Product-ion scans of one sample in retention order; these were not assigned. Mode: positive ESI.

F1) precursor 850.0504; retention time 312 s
strong (>30%): 437.1892
medium (5-30%): 119.0852 263.9525 416.2085 417.2209 438.1970 807.9754 808.0117 850.0421
weak (<5%): 240.1312 251.1456 298.8390 299.9194 299.9893 523.9606 628.2560 675.9941 769.9460

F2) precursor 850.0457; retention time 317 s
strong (>30%): 675.9895 807.9183 808.0009 850.0541
medium (5-30%): 185.0785 205.0118 240.1317 326.1688 326.1955 477.2181 551.2153 563.9665 577.2271 588.6299 601.9560 808.9594 809.0082 810.0034

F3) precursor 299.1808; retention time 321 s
strong (>30%): 299.1769
medium (5-30%): 103.0705 115.0839 137.0751 161.0993 236.9300 239.2130 275.2679 277.0156 283.2802
weak (<5%): 248.0457

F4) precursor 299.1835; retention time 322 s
strong (>30%): 257.2401 279.2288 299.1820
medium (5-30%): 121.1007 201.1618 260.9750 261.2144 275.2623

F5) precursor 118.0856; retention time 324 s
strong (>30%): 118.0827
medium (5-30%): 117.0868 118.0496 118.1203

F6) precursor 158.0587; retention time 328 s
strong (>30%): 158.0568
medium (5-30%): 117.9581 124.9619 139.0772 151.9703

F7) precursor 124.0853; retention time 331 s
strong (>30%): 124.0837
medium (5-30%): 113.9670 116.9745

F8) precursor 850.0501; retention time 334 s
strong (>30%): 808.0165
medium (5-30%): 175.9850 200.8499 227.9118 248.9242 317.9693 413.3264 421.2369 431.9318 451.9474 533.1086 551.9500 564.9495 635.9807 639.0848 675.9788 807.9328 809.0207

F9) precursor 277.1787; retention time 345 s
strong (>30%): 139.0703 140.0729 164.1199 165.0589 193.1241 221.1118 222.1185
medium (5-30%): 197.1251 203.0625 211.1436 219.8189 223.1203

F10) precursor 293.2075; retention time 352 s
strong (>30%): 293.2042
medium (5-30%): 84.0924 173.1587 277.2198

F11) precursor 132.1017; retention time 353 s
strong (>30%): 132.1029
weak (<5%): 86.0841

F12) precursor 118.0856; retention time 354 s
strong (>30%): 118.0864
medium (5-30%): 118.0477

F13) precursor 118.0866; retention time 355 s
strong (>30%): 118.0858
medium (5-30%): 118.3447

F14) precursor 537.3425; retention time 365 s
strong (>30%): 211.1388 235.1627 287.1504 295.2249 321.0933 361.0138 361.0478 514.9763 516.8660 535.3110
medium (5-30%): 308.9265

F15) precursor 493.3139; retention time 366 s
strong (>30%): 229.1510 493.3105
medium (5-30%): 151.0985 179.0097 226.9213 227.1249 234.1758 257.0887 315.7832 321.2415 378.0395 429.0897 455.0125 455.8894 491.1818
weak (<5%): 339.9995

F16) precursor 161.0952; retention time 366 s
strong (>30%): 161.0916
medium (5-30%): 97.9712 143.0690

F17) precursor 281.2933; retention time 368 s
strong (>30%): 281.2939
medium (5-30%): 164.9290 223.0791 251.9061 279.2249
weak (<5%): 251.0845

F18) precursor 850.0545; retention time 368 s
strong (>30%): 807.9512 807.9974 850.0439
medium (5-30%): 287.0181 315.8847 320.1536 453.2402 483.0317 502.2823 605.9202 675.9147 675.9603 756.0535 771.2884 790.0388 807.8432 808.8751 811.0031

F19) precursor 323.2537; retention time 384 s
strong (>30%): 323.2497
medium (5-30%): 97.0281 106.0372 143.1097 178.0562 304.2453

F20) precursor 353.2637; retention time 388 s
strong (>30%): 353.2656
medium (5-30%): 181.0844 230.1405 248.8024 257.8995 292.8372 293.1709 293.2182 331.2986 332.3041 351.2514
weak (<5%): 118.1512

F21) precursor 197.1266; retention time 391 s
strong (>30%): 197.1245
medium (5-30%): 88.0331 140.9504 155.9693 169.1304
weak (<5%): 100.0793

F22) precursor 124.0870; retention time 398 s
strong (>30%): 124.0864
medium (5-30%): 115.9682

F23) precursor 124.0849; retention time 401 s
strong (>30%): 106.0765

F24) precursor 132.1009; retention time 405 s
strong (>30%): 86.0976 132.1023

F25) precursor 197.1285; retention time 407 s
strong (>30%): 197.1313
medium (5-30%): 80.9517 91.0578 169.1309 178.1326

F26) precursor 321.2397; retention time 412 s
strong (>30%): 321.2364
medium (5-30%): 173.1079 299.0891 319.2205

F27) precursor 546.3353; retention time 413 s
strong (>30%): 375.1705 487.2937
medium (5-30%): 142.9497 263.0508 264.0405 274.8276 319.1054 320.0994 321.1143 375.1151 376.1697 431.2308 487.1884 488.3005 489.3345 509.2561
weak (<5%): 156.9267 267.0986

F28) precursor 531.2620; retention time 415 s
strong (>30%): 531.2624
medium (5-30%): 80.0940 187.1060 224.8723 248.9684 319.0347 337.0236 431.2310 449.1490 483.2949 487.2999 497.0190 515.2039

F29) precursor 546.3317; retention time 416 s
strong (>30%): 263.0480 319.1026 375.1699 376.1698 431.2372 487.2955 488.2953
medium (5-30%): 181.0924 258.8203 258.9454 269.1509 306.9873 376.7659 413.2831 432.2426 489.3127 507.9361 521.2017

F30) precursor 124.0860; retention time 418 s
strong (>30%): 124.0831
weak (<5%): 107.8618

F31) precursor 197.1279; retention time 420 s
strong (>30%): 197.1255
medium (5-30%): 82.9461 97.0639 125.0769 153.0691 154.1277 169.1326 174.9890
weak (<5%): 114.9484 173.9644

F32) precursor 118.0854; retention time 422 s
strong (>30%): 118.0867
medium (5-30%): 118.2381

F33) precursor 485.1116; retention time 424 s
strong (>30%): 254.8201 256.8177 263.0451 301.0512 313.9384 319.1150 337.2091 355.0507 370.2291 417.1357 429.3031 438.1253 440.0280 445.1794 451.3790 452.2904 483.2317 483.3525

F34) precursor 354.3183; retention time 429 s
strong (>30%): 331.3002 338.3420 354.3189
medium (5-30%): 95.0809 147.0714 150.9964 205.1226 295.2832 307.0746 313.2652 317.2097 329.3057 332.2723 332.2928 333.2872 333.3182 350.3172
weak (<5%): 338.8349

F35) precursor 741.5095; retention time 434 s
strong (>30%): 80.9490 411.2200 413.2077 413.2574
medium (5-30%): 80.9288 82.9416 164.9279 177.1294 317.1613 331.2177 338.8585 353.2653 354.2796 371.3471 409.1816 411.1266 412.2160 413.1722

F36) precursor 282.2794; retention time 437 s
strong (>30%): 167.1270 282.2828
medium (5-30%): 123.1218 125.1363 139.0993 149.1182 163.1680 167.1747 171.1343 196.8618 226.2161 236.8499 243.2321 251.1802 263.2342 265.2618 266.2552

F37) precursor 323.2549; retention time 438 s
strong (>30%): 323.2574
medium (5-30%): 172.0862 262.0375 321.1765

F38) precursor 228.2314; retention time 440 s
strong (>30%): 113.0977 211.1022

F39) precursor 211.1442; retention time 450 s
strong (>30%): 211.1456
medium (5-30%): 211.0843 211.1169

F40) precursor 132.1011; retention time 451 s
strong (>30%): 132.0996
medium (5-30%): 86.9467 87.1027 121.9633 123.9620

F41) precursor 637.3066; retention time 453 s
strong (>30%): 637.3071
medium (5-30%): 147.1104 157.0583 253.0619 260.9940 295.1925 314.0772 337.0180 393.0792 421.9431 459.2321 469.1111 525.1576 530.3539 581.2378 582.2031 582.2324 583.2435

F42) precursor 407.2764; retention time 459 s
strong (>30%): 407.2756
medium (5-30%): 82.0064 159.9753 236.1558 267.1815 402.2278 405.0792

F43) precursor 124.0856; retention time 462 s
strong (>30%): 124.0863
medium (5-30%): 123.0917 124.0354 124.0544

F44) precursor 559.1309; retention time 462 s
strong (>30%): 559.1349
medium (5-30%): 153.0938 225.0469 226.0482 232.0536 245.1128 271.1136 274.7910 287.1421 292.2476 293.2459 304.0280 307.1381 343.2175 357.0650 373.0630 471.2357 557.1262

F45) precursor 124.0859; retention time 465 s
strong (>30%): 124.0858
medium (5-30%): 123.9624 124.2946

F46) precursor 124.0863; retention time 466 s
strong (>30%): 124.0857
medium (5-30%): 123.0889 124.0397 124.0581

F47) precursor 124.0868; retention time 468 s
strong (>30%): 124.0874
weak (<5%): 101.8945

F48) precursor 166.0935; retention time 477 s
strong (>30%): 166.0974
medium (5-30%): 124.0856

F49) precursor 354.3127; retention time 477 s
strong (>30%): 331.3027 332.2993 354.3127
medium (5-30%): 109.1020 137.1192 142.9388 147.0856 180.9028 181.0503 215.0898 231.1476 291.2382 310.7914 311.2313 320.1442 329.3102 349.3336

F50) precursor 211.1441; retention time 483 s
strong (>30%): 86.0935 153.1263 183.1485

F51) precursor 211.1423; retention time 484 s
strong (>30%): 211.1446
medium (5-30%): 183.1523

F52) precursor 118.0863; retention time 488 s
strong (>30%): 118.0833
medium (5-30%): 118.5672

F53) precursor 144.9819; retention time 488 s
strong (>30%): 121.9659 144.9809
medium (5-30%): 121.9046 131.9593
weak (<5%): 122.9679

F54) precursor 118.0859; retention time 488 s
strong (>30%): 118.0834
medium (5-30%): 118.0528 118.1129

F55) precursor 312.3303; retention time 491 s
strong (>30%): 163.0733 209.0719 255.1500 270.2218 271.2447

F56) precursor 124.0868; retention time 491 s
strong (>30%): 124.0876
medium (5-30%): 123.0915 123.9684 124.0536

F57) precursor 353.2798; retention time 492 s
strong (>30%): 230.1407 329.2910 337.1565 350.3265 351.1346 351.2163
medium (5-30%): 223.2224

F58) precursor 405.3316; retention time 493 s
strong (>30%): 405.3336
medium (5-30%): 195.1004 344.0586 383.2725 390.0932
weak (<5%): 197.1333

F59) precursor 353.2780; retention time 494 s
strong (>30%): 236.0909 253.8537 295.1555 305.2424 331.1026 331.3026 334.0567 351.1352

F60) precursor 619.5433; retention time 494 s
strong (>30%): 210.8796 227.9294 248.9237 265.9402 267.9246 286.9164 290.9324 292.9196 293.1323 311.9474 371.9490 373.9607 391.9789 456.9744 478.0038 539.9814 558.0225 619.5458

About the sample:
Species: Staphylococcus epidermidis
Mass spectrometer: maXis
Setting: healthy human skin isolate
Medium: Tryptic Soy Broth
Material: bacterial culture supernatant extract
Extract: methanol
Dataset: Staphylococcus healthy skin isolates
